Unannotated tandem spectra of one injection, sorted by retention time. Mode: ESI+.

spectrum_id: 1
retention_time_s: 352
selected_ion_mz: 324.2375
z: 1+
 m/z (Th)   rel_int
  75.0442        21
  97.0648        11
 113.0597         8
 115.0754        49
 117.0910        21
 133.0859        26
 145.0859        20
 173.1172         9
 191.1277        11
 307.2109       100

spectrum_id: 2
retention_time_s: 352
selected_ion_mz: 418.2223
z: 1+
 m/z (Th)   rel_int
  84.0807        15
 102.0911        32
 107.0488         2
 135.0801        15
 173.0958        16
 223.0961        22
 372.2167         1
 400.2112         1
 418.2211       100

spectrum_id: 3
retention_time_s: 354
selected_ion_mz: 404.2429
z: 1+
 m/z (Th)   rel_int
  84.0809         9
 102.0913        20
 107.0491         2
 135.0804        15
 145.0647         1
 173.0962        10
 209.1172         7
 386.2350         1
 404.2441       100

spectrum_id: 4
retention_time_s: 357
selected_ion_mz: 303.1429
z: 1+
 m/z (Th)   rel_int
 111.0076         4
 129.0181       100
 139.0025        25
 147.0287         6
 157.0132        54
 183.0652        21
 185.0808        40
 213.0757         8
 257.1380         9
 285.1324         6

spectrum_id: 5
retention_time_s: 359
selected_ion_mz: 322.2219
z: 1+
 m/z (Th)   rel_int
  75.0442        17
  87.0440        11
  97.0648         8
 113.0596        13
 129.0545       100
 131.0702        23
 189.1120        44
 247.1538        21
 305.1951        40
 322.2220         9

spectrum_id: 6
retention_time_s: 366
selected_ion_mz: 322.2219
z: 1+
 m/z (Th)   rel_int
  75.0442        19
  87.0440        12
  97.0647         9
 113.0596        14
 129.0545       100
 131.0702        25
 189.1120        46
 247.1537        17
 305.1950        38
 322.2218        15

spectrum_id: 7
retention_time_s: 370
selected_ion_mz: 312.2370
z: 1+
 m/z (Th)   rel_int
  97.0647        18
 115.0753       100
 173.1172         5
 231.1590        10
 248.1853         8

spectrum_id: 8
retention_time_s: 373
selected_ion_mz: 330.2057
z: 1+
 m/z (Th)   rel_int
  84.0808        11
 102.0913        21
 107.0490         2
 135.0803        22
 178.1227         1
 196.1332         1
 241.1218         1
 267.1375         9
 330.2059       100

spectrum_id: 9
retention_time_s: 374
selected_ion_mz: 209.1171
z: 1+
 m/z (Th)   rel_int
 107.0490        16
 135.0802       100
 209.1170        13

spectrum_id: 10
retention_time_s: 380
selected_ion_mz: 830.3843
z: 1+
 m/z (Th)   rel_int
  83.0492         5
 105.0698         4
 127.0753         4
 133.0647        10
 135.0803         8
 151.0753        10
 176.1069         4
 178.1225        77
 194.1174       100
 812.3738         8

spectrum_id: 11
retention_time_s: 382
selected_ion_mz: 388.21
 m/z (Th)   rel_int
  89.0055        12
 102.0912        10
 104.9826       100
 115.0753        24
 117.0909        38
 179.0193        16
 193.1433        11
 353.1451        65
 371.1556        32
 388.2114        46

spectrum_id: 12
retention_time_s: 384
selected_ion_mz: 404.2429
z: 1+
 m/z (Th)   rel_int
  84.0808         4
 100.0756         3
 102.0912        38
 131.0491         2
 145.0646         2
 173.0960         9
 236.1643        60
 404.2430       100

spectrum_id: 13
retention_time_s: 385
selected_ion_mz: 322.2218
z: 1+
 m/z (Th)   rel_int
  75.0442        32
  87.0441        18
 113.0596        25
 129.0545       100
 131.0702        32
 187.0964        16
 189.1120        58
 247.1538        27
 305.1951        72
 322.2220        17

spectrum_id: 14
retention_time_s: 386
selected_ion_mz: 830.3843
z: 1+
 m/z (Th)   rel_int
  83.0492         4
 105.0698         4
 133.0647        11
 135.0803         8
 151.0753        10
 173.0961         4
 176.1069         4
 178.1225        82
 194.1174       100
 812.3740         9

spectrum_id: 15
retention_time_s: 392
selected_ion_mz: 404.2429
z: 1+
 m/z (Th)   rel_int
  91.0541         5
 102.0913         7
 119.0491        66
 131.0491         6
 149.0597        12
 161.0961        56
 191.1065         6
 196.1331         4
 209.1172         5
 404.2433       100

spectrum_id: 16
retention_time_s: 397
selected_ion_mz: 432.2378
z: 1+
 m/z (Th)   rel_int
  84.0808         9
 102.0913        21
 103.0388         2
 107.0490         1
 135.0803         9
 173.0960        12
 237.1119        13
 414.2274         1
 432.2380       100

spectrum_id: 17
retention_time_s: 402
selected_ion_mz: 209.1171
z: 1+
 m/z (Th)   rel_int
 107.0490        15
 135.0803       100
 209.1171        13

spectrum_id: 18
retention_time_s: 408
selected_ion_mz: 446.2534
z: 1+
 m/z (Th)   rel_int
  83.0492         1
  84.0808        10
 102.0913        20
 104.9826         1
 117.0546        16
 135.0804         3
 173.0961         9
 178.1225         1
 194.1175         2
 446.2537       100

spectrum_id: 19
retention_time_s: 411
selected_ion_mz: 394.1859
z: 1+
 m/z (Th)   rel_int
 102.0913         3
 103.0389        21
 107.0491        98
 135.0804         3
 163.0753         3
 181.0859        64
 209.0809       100
 209.1165         5

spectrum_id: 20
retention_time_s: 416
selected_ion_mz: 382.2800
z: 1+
 m/z (Th)   rel_int
  75.0443        29
  97.0647        15
 113.0596        16
 115.0753        69
 117.0909       100
 133.0858        43
 173.1172        27
 175.1328        23
 191.1277        20
 365.2534        92

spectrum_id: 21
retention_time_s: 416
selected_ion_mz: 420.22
 m/z (Th)   rel_int
  83.0492         2
  84.0808        10
 102.0913        20
 107.0490         1
 135.0804        20
 173.0961         9
 178.1227         2
 225.0944         3
 266.1205         2
 420.2205       100

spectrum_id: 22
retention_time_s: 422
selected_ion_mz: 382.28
 m/z (Th)   rel_int
  75.0442        27
  97.0647        21
 113.0597        15
 115.0753        92
 117.0909       100
 133.0859        42
 173.1172        26
 175.1327        20
 191.1276        21
 365.2534        86

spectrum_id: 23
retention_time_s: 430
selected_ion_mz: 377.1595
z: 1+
 m/z (Th)   rel_int
 105.0698        15
 107.0490         5
 119.0855         7
 121.0647        20
 133.0647       100
 145.0647         7
 149.0596        10
 163.0753         7
 181.0858         5
 209.0807         5

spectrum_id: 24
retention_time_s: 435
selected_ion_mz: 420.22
 m/z (Th)   rel_int
  84.0808        11
  95.0071        12
 102.0913        23
 117.0909        28
 135.0803        23
 153.0489        13
 173.0961         9
 175.1328         9
 189.0909         9
 420.2202       100

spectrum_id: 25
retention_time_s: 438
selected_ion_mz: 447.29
 m/z (Th)   rel_int
 104.9826        42
 105.9869         6
 115.0753        13
 117.0909        33
 118.0942        14
 175.1327         8
 176.1362         7
 412.1900        50
 430.2005         8
 447.2926       100

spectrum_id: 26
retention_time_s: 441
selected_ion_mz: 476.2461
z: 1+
 m/z (Th)   rel_int
  75.0265         2
  84.0808        10
 102.0913        23
 104.9826         1
 117.0910         1
 135.0803         2
 147.0473        18
 173.0961         9
 458.2360         2
 476.2464       100

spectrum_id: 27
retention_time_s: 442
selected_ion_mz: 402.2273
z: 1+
 m/z (Th)   rel_int
  84.0808        11
 102.0913        21
 119.0856         1
 147.0804         2
 173.0961        10
 207.1016        23
 279.1371         1
 384.2170         1
 402.2275       100

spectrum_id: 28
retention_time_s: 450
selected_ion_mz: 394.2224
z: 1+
 m/z (Th)   rel_int
  91.0541         4
 119.0490        72
 131.0491         8
 149.0597        17
 161.0960       100
 173.0960         6
 191.1065        23
 209.1171        32

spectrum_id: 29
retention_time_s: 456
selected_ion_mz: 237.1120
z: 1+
 m/z (Th)   rel_int
 103.0389        31
 107.0491        20
 135.0804       100
 237.1120        55

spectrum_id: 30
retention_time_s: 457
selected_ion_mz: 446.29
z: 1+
 m/z (Th)   rel_int
  75.0442         2
  84.0808         9
 102.0913        24
 104.9826         1
 117.0909         3
 135.0804        14
 173.0960         9
 251.1639         3
 404.2430         5
 446.2899       100

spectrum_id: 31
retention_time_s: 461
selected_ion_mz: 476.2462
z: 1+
 m/z (Th)   rel_int
  75.0265         3
  83.0492         1
  84.0808        10
 102.0913        23
 135.0804         2
 147.0473        19
 164.1069         2
 173.0961        10
 458.2361         2
 476.2464       100

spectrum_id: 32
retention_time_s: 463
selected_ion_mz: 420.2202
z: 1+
 m/z (Th)   rel_int
  84.0808        11
 102.0913        21
 107.0491         2
 135.0804        21
 173.0961         9
 225.0943         3
 402.2100         1
 420.2204       100

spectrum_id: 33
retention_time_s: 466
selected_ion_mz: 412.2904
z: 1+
 m/z (Th)   rel_int
  87.0441        24
 115.0753         5
 117.0909        25
 145.0859       100
 175.1328        10
 203.1276         5
 233.1746         3
 395.2640         4

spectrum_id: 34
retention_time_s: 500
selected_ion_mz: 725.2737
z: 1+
 m/z (Th)   rel_int
  81.0701        26
  83.0493       100
  87.0441        25
 101.0598        15
 104.9828        89
 115.0754        13
 127.0754        62
 129.0910        15
 141.0910        21
 179.0196        41

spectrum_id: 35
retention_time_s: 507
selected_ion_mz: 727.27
 m/z (Th)   rel_int
  81.0701        28
  83.0493       100
  87.0441        25
 101.0598        15
 104.9828        61
 106.9785        29
 115.0754        15
 127.0754        59
 141.0910        19
 179.0196        15

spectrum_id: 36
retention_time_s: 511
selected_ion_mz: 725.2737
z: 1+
 m/z (Th)   rel_int
  81.0700        27
  83.0492       100
  87.0441        26
 101.0597        17
 104.9827        94
 115.0754        16
 127.0754        65
 129.0910        15
 141.0910        19
 179.0195        27

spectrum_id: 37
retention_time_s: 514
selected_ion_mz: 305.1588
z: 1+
 m/z (Th)   rel_int
 111.0076         4
 129.0181       100
 139.0025        14
 147.0287         3
 157.0132        15
 185.0807        36

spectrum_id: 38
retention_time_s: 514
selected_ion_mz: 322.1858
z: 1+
 m/z (Th)   rel_int
 111.0076         3
 129.0182       100
 139.0025        10
 147.0287         4
 157.0132        16
 185.0808        72
 203.0913        10
 259.1537         7

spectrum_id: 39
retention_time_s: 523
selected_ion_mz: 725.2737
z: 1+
 m/z (Th)   rel_int
  81.0700        26
  83.0493       100
  87.0441        24
 101.0598        15
 104.9828        92
 115.0754        21
 127.0754        66
 141.0911        18
 159.1017        15
 179.0196        34

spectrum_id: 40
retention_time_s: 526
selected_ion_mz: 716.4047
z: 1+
 m/z (Th)   rel_int
  97.0647         5
 115.0753        32
 117.0909        36
 135.0803        55
 173.0961         7
 175.1328        16
 209.1172       100
 233.1746         5
 263.1096        11
 447.3467         5

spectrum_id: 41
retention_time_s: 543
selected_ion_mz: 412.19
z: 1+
 m/z (Th)   rel_int
 131.0492        15
 167.0259       100
 181.0416         6
 185.0365        30
 227.0835        59

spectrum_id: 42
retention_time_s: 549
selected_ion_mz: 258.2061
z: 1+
 m/z (Th)   rel_int
  81.0701         9
  83.0857         6
  95.0856         8
 107.0856         7
 121.1012         6
 163.1482        20
 173.1326         8
 180.1748        22
 181.1587        10
 226.1804       100

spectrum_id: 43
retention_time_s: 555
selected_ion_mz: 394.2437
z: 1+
 m/z (Th)   rel_int
 129.0183       100
 139.0026         3
 157.0133         7
 185.0809        92
 203.0914        14
 259.1539        16

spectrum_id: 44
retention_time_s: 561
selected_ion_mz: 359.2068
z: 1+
 m/z (Th)   rel_int
 111.0075         4
 129.0181       100
 139.0025        31
 157.0132        68
 183.0652        16
 185.0808        52
 211.0600         4
 213.0757         9
 257.1380         4
 341.1960        12

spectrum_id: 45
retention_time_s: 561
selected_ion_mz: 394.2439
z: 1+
 m/z (Th)   rel_int
 129.0181       100
 139.0025         6
 157.0132        14
 183.0652         5
 185.0807        67
 257.1381         4
 259.1536        11
 341.1959         9
 359.2065         8

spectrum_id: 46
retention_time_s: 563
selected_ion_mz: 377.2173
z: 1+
 m/z (Th)   rel_int
 129.0181       100
 139.0025         7
 157.0131        14
 183.0652         3
 185.0807        54
 259.1536         3
 341.1959         4

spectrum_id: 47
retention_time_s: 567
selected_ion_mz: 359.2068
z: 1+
 m/z (Th)   rel_int
 111.0077         5
 129.0182        91
 139.0026        46
 157.0133       100
 183.0653        12
 185.0809        48
 211.0601         8
 213.0758        15
 267.1223         6
 341.1962        25

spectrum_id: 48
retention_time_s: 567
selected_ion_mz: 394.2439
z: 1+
 m/z (Th)   rel_int
 129.0182       100
 139.0025         6
 157.0132        18
 185.0808        87
 203.0913         8
 213.0757         4
 257.1381         4
 259.1537        16
 341.1960        18
 359.2065        14

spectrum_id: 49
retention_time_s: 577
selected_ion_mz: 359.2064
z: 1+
 m/z (Th)   rel_int
 111.0076         3
 139.0025        50
 157.0132       100
 175.0237         3
 211.0601         4
 213.0757         9
 285.1327         9
 341.1960        36

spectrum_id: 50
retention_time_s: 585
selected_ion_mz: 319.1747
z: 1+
 m/z (Th)   rel_int
 101.0232         7
 111.0074         3
 129.0180       100
 139.0024         5
 143.0338        31
 157.0131         4
 185.0806        56
 217.1069         3

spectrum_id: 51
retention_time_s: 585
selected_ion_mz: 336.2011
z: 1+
 m/z (Th)   rel_int
 101.0232         5
 129.0180       100
 139.0024         4
 143.0338        38
 157.0131         4
 171.0286         3
 185.0806        86
 217.1070        18
 259.1535         6

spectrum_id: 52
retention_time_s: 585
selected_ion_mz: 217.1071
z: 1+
 m/z (Th)   rel_int
 101.0233        12
 119.0339        16
 129.0182       100
 143.0339        26
 185.0808         5

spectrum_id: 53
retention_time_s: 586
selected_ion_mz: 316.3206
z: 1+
 m/z (Th)   rel_int
  85.1012         2
  88.0757        13
 106.0862        26
 298.3095         1
 316.3244       100

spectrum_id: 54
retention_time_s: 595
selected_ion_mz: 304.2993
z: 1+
 m/z (Th)   rel_int
  91.0542        39
 212.2374        24
 304.2993       100

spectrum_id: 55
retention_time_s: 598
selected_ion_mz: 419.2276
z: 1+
 m/z (Th)   rel_int
 115.0754       100
 129.0182        41
 139.0026        10
 157.0133        22
 185.0809        17
 217.0345         4

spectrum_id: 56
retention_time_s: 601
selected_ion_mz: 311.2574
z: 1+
 m/z (Th)   rel_int
  81.0701        24
  83.0493        10
  83.0857        21
  93.0699        11
  95.0856        21
  97.1012        17
 109.1012         9
 121.1012        17
 135.1169        15
 311.2573       100

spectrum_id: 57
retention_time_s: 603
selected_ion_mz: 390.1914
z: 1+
 m/z (Th)   rel_int
 147.0806         3
 207.1017       100
 358.3120         3
 372.3624         4

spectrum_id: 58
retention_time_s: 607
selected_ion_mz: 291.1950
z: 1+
 m/z (Th)   rel_int
 249.1850       100
 291.1962        39

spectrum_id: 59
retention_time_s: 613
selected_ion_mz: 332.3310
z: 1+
 m/z (Th)   rel_int
  91.0542        44
 240.2687        27
 332.3310       100

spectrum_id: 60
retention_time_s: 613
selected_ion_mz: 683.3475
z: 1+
 m/z (Th)   rel_int
 169.0836         2
 227.1256        32
 359.2049         2
 373.2200         6
 389.2149        23
 431.2613         4
 447.2565        14
 479.2283         4
 512.2087         4
 683.3477       100

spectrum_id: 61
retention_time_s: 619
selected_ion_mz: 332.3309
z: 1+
 m/z (Th)   rel_int
  91.0543        29
 240.2687        17
 314.2845         1
 332.3310       100

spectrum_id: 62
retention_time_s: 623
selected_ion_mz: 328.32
 m/z (Th)   rel_int
  85.1012         3
 104.0706        27
 328.3218       100

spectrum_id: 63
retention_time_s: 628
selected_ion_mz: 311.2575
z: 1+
 m/z (Th)   rel_int
  81.0700        21
  83.0493        48
  83.0856        29
  95.0855        22
  97.1012        21
 109.1014        16
 111.1168        12
 121.1011        12
 141.0910        11
 311.2567       100

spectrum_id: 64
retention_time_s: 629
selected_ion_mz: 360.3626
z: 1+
 m/z (Th)   rel_int
  91.0542        41
 268.2997        26
 360.3628       100

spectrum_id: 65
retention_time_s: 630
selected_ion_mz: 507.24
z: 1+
 m/z (Th)   rel_int
 139.0726         4
 155.0680        11
 197.1149         9
 213.1099        17
 255.1560         6
 271.1511         9
 303.1245         2
 336.1029        10
 395.1163         5
 507.2434       100

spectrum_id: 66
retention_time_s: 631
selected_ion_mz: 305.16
 m/z (Th)   rel_int
 111.0077         4
 129.0182       100
 139.0026        17
 147.0288         5
 157.0133        30
 185.0809        33

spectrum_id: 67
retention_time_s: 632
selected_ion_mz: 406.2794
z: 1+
 m/z (Th)   rel_int
 129.0182        95
 157.0131         7
 185.0809       100
 259.1539        30

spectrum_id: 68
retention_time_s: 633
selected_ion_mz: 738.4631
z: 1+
 m/z (Th)   rel_int
 129.0182        78
 157.0134         7
 185.0809       100
 259.1539        54
 361.2224        13
 447.3475         6

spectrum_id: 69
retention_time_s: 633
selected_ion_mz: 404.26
 m/z (Th)   rel_int
 129.0183       100
 139.0027         4
 157.0133         9
 185.0810        97
 259.1539        23
 386.2895         4

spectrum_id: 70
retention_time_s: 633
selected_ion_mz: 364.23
 m/z (Th)   rel_int
 129.0182       100
 130.0217        60
 131.0227        80
 132.0260        31
 158.0166         5
 159.0185         7
 185.0809        28
 186.0843        35
 187.0861        39
 188.0887        33

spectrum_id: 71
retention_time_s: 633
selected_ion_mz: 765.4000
 m/z (Th)   rel_int
  83.0493         6
 257.0398        14
 289.1019       100
 303.1176        12
 331.1125        11
 383.2037         5
 405.1856        17

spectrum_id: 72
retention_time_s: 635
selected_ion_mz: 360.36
 m/z (Th)   rel_int
  91.0543        35
 268.2997        22
 342.3171         1
 360.3629       100

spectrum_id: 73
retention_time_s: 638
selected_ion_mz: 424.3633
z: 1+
 m/z (Th)   rel_int
  85.0995         5
  89.0579        14
 133.0838        12
 177.1124         3
 239.1485         8
 267.1210         4
 327.1406         6
 383.2042       100
 407.3360         9

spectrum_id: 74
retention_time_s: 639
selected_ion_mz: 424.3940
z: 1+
 m/z (Th)   rel_int
  85.0993         3
  89.0577        12
  89.0640         3
 133.0836        10
 177.1124         3
 239.1488         7
 327.1418         4
 383.2044        67
 407.3371         7
 424.3945       100

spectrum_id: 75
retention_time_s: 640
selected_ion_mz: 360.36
 m/z (Th)   rel_int
  91.0543        33
 139.0026        13
 157.0133        37
 213.0758         7
 268.2996        20
 342.3165         2
 360.3628       100

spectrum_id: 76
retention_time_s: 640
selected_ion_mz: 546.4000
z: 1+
 m/z (Th)   rel_int
  85.1014        19
  89.0598       100
 121.0648        40
 133.0860        71
 165.0912        24
 177.1123        16
 247.2059        22
 291.2315        41
 403.2320        21
 529.3730        25

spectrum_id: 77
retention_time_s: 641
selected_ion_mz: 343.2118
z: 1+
 m/z (Th)   rel_int
  81.0702         4
  95.0859         4
 105.0334         5
 109.1016         3
 121.1013         4
 133.1010         4
 139.0026        56
 157.0132       100
 163.0757        11

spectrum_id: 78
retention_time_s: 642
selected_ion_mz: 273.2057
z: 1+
 m/z (Th)   rel_int
  83.0492         9
  97.0648         8
 101.0597        10
 111.0440        77
 115.0753        54
 129.0546        35
 143.0703        82
 147.0651         7
 161.0809       100

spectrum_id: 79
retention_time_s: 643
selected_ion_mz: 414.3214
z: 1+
 m/z (Th)   rel_int
  85.1014        18
  89.0598        46
  93.0699         8
 121.0649        64
 133.0861        24
 165.0912        42
 209.1172        12
 271.1539       100
 291.2321         7
 397.2956        11

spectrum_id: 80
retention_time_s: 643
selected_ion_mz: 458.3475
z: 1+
 m/z (Th)   rel_int
  85.1013        18
  89.0598        86
 121.0649        78
 133.0861        73
 165.0911        51
 209.1174        23
 247.2062        14
 291.2313        27
 315.1799       100
 441.3215        23

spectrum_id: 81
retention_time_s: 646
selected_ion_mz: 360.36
 m/z (Th)   rel_int
  91.0542        29
 268.2997        19
 342.3174         3
 360.3628       100

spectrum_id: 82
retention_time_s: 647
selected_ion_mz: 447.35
 m/z (Th)   rel_int
 129.0184        93
 130.0214        24
 139.0025        17
 140.0063        17
 149.0958        18
 157.0133       100
 185.0803        32
 186.0850        33
 217.0354        25
 260.1563        21

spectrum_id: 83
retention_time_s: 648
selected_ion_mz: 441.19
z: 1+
 m/z (Th)   rel_int
  81.0702       100
  87.0439        64
  91.9301        69
 120.1259        62
 155.1137        76
 381.1905        89
 383.2077        85

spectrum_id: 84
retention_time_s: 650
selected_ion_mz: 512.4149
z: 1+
 m/z (Th)   rel_int
  85.1012        18
  89.0597       100
  97.1011         4
 117.0909         5
 133.0859        54
 177.1120        16
 257.2471         7
 327.2010         8
 447.3463         5
 495.3889        12

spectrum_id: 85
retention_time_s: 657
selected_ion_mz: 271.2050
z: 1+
 m/z (Th)   rel_int
 109.1012         4
 159.0807         3
 159.1169         3
 173.0963         2
 187.1117        42
 201.1271         2
 215.1432         8
 229.1584         3
 243.1745         2
 271.2051       100

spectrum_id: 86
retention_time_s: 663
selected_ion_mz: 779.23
 m/z (Th)   rel_int
  91.0573       100
 227.1748        37
 285.0091        38
 299.0611        47
 300.0608        35
 301.0592        34
 355.0684        34
 356.0718        36
 357.0677        42
 358.0691        41

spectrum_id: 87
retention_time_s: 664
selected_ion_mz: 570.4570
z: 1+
 m/z (Th)   rel_int
  85.1012        13
  87.0441         5
  89.0597       100
 117.0910         9
 133.0860        61
 177.1123        17
 271.2626         7
 371.2290         7
 447.3477         7
 553.4289        12

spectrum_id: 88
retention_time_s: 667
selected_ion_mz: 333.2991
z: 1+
 m/z (Th)   rel_int
  85.1012        21
  89.0598       100
 107.0702         7
 133.0858        20
 151.0965        36

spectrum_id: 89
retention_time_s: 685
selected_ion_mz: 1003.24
 m/z (Th)   rel_int
  91.0574        74
 285.0095        28
 299.0615        38
 301.0602        31
 356.0717        33
 357.0682        40
 358.0685        26
 360.0281        23
 361.0267        26
1003.2474       100

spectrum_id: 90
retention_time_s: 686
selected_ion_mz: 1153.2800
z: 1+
 m/z (Th)   rel_int
  91.0574        29
 286.0112         9
 355.0728        11
 356.0727         8
 357.0704        28
 360.0305         8
 361.0274         8
 477.8640         7
 616.4295         7
1153.2806       100

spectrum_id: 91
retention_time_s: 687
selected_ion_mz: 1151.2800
 m/z (Th)   rel_int
  91.0574       100
 285.0077        47
 299.0606        37
 301.0597        44
 355.0703        40
 356.0716        45
 357.0675        63
 359.0291        42
 361.0263        47
1151.2782        51

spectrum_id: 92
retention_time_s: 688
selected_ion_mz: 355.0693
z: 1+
 m/z (Th)   rel_int
  91.0574       100
  93.0365         3
 266.9983         4
 268.9780        23
 285.0092        88
 303.0197        12
 355.0700        69

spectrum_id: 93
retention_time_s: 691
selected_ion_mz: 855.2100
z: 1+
 m/z (Th)   rel_int
  91.0574        19
 167.0553         6
 287.0054         8
 300.0613         6
 301.0584        10
 356.0708         6
 357.0684        13
 358.0674         8
 361.0264         7
 855.2069       100

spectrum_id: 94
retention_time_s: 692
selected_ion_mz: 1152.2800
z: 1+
 m/z (Th)   rel_int
  91.0573        84
 167.0553        27
 285.0087        29
 299.0608        23
 301.0586        35
 355.0699        28
 357.0687        58
 360.0287        27
 361.0262        34
1152.2841       100

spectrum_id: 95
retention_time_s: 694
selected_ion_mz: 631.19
 m/z (Th)   rel_int
  91.0573       100
 223.0642        39
 287.0065        52
 299.0596        31
 300.0599        33
 301.0583        33
 355.0709        36
 356.0708        69
 357.0672        70
 358.0687        92

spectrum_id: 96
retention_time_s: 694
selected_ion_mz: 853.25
 m/z (Th)   rel_int
  91.0574       100
 285.0089        39
 299.0607        47
 355.0701        45
 356.0711        59
 357.0673        51
 358.0681        33
 359.0262        34
 360.0303        40
 361.0249        35

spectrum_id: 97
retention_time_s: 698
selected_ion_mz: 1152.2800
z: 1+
 m/z (Th)   rel_int
  91.0573        90
 167.0554        31
 285.0105        44
 299.0607        56
 301.0587        31
 355.0703        39
 356.0710        34
 357.0668        49
 361.0268        47
1152.2802       100

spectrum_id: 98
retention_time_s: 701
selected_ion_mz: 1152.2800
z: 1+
 m/z (Th)   rel_int
  91.0574       100
 167.0558        26
 285.0100        30
 299.0611        25
 301.0584        27
 356.0706        27
 357.0685        48
 358.0679        30
 361.0265        33
1152.2888        94

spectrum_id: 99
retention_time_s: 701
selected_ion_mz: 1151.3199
 m/z (Th)   rel_int
  91.0573       100
 167.0557        37
 285.0086        38
 299.0601        46
 301.0585        40
 355.0695        38
 356.0711        36
 357.0690        61
 359.0285        40
 361.0278        37

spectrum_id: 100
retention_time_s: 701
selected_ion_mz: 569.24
 m/z (Th)   rel_int
  91.0573        70
 223.0636        33
 237.0792        91
 238.0798        66
 285.0091        38
 286.0093        35
 299.0609        89
 300.0614       100
 355.0698        38
 356.0706        78

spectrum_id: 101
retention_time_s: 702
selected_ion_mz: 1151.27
 m/z (Th)   rel_int
  91.0574       100
 285.0085        40
 299.0602        41
 301.0576        33
 355.0693        50
 356.0691        39
 357.0690        50
 360.0283        30
 361.0264        35
1151.2772        46

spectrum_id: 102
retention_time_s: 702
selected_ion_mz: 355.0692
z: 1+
 m/z (Th)   rel_int
  90.9765         9
  91.0574        99
  93.0366         3
 268.9781        21
 285.0091        95
 303.0196        16
 355.0702       100

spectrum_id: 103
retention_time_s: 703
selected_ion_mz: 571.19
 m/z (Th)   rel_int
  91.0574        86
 237.0791        69
 238.0801        72
 239.0763        60
 299.0598        54
 300.0615        96
 301.0586       100
 302.0597        84
 357.0684        66
 358.0682        92

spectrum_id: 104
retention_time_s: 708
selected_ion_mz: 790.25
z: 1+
 m/z (Th)   rel_int
  91.0573        74
 167.0556        32
 225.0430        25
 237.0793        95
 285.0091        55
 299.0611       100
 355.0700        97
 359.0287        73
 371.1011        23
 429.0887        27

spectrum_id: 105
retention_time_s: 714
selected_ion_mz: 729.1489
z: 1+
 m/z (Th)   rel_int
 137.0003         5
 211.0198        10
 285.0373        60
 467.0353         4
 467.1017       100
 541.1207        85
 565.4039        13
 724.4000         3

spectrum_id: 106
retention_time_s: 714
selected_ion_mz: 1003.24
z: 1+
 m/z (Th)   rel_int
  91.0573        45
 167.0558         8
 287.0069         9
 299.0607        19
 355.0707        19
 356.0712        16
 357.0671        31
 358.0685        19
 361.0262        22
1003.2430       100

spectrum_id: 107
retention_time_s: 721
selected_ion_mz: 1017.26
 m/z (Th)   rel_int
  91.0574       100
 237.0787        43
 285.0092        33
 287.0073        28
 299.0620        39
 301.0585        28
 355.0706        33
 357.0674        33
 361.0274        32
1017.2570        84

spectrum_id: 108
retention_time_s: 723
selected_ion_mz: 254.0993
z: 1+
 m/z (Th)   rel_int
  87.0441        56
 172.0968       100
 194.0789         6
 254.0993        12

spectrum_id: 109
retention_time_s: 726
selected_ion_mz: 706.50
 m/z (Th)   rel_int
 327.0766        13
 383.1404        31
 439.2036        57
 495.2653       100
 551.3282        60
 607.3914        63
 663.4533        42

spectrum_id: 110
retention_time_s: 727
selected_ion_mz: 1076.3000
 m/z (Th)   rel_int
  91.0574       100
 285.0087        44
 299.0608        48
 301.0589        35
 355.0697        57
 356.0709        35
 357.0682        59
 359.0280        33
 360.0288        34
 361.0263        37

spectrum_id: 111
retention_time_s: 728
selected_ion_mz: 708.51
 m/z (Th)   rel_int
 327.0778         8
 383.1414        25
 439.2037        51
 495.2652       100
 496.2735         7
 497.2705         9
 551.3273        56
 607.3909        60
 609.3992         8
 663.4534        46

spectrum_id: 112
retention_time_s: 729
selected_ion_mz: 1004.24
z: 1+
 m/z (Th)   rel_int
  91.0575        25
  93.0542         7
 167.0555         9
 285.0101         6
 299.0613         8
 300.0648         6
 357.0694        18
 361.0290         8
 362.0286         6
1004.2471       100

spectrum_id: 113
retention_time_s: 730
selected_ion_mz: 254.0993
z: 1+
 m/z (Th)   rel_int
  87.0441        57
 172.0968       100
 194.0787         6
 254.0996        12

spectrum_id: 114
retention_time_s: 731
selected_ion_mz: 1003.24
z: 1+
 m/z (Th)   rel_int
  91.0573        74
 287.0060        26
 299.0601        25
 300.0616        18
 301.0590        18
 356.0714        23
 357.0677        29
 358.0668        19
 361.0272        27
1003.2419       100

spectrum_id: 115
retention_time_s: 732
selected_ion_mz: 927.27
 m/z (Th)   rel_int
  91.0573       100
 167.0556        29
 285.0085        45
 299.0604        46
 355.0696        58
 356.0699        49
 357.0675        44
 359.0284        35
 360.0283        35
 361.0262        33

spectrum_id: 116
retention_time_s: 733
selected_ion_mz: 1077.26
 m/z (Th)   rel_int
  91.0573        84
 285.0087        35
 287.0072        29
 301.0594        30
 355.0706        29
 356.0714        33
 357.0679        55
 360.0278        35
 361.0261        42
1077.2611       100

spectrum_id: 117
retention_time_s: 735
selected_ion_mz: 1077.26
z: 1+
 m/z (Th)   rel_int
  91.0572        96
 285.0084        33
 287.0078        35
 299.0608        41
 301.0585        36
 355.0707        30
 356.0713        46
 357.0681        42
 360.0284        27
1077.2621       100

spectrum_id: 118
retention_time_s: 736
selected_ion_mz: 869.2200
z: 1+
 m/z (Th)   rel_int
  91.0573        47
 237.0792        24
 238.0804        17
 239.0754        17
 287.0065        18
 301.0588        19
 356.0705        19
 357.0682        29
 358.0685        19
 869.2221       100

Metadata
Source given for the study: environmental samples
MS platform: Q Exactive
Preparation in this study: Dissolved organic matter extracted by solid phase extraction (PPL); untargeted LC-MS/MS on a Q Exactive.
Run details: material: coral reef dissolved organic matter (PPL extract); setting: coral reef incubation experiment; extract: solid phase extraction PPL
Project: Coral reef DOM - REACTOME Hawaii 2017
MassIVE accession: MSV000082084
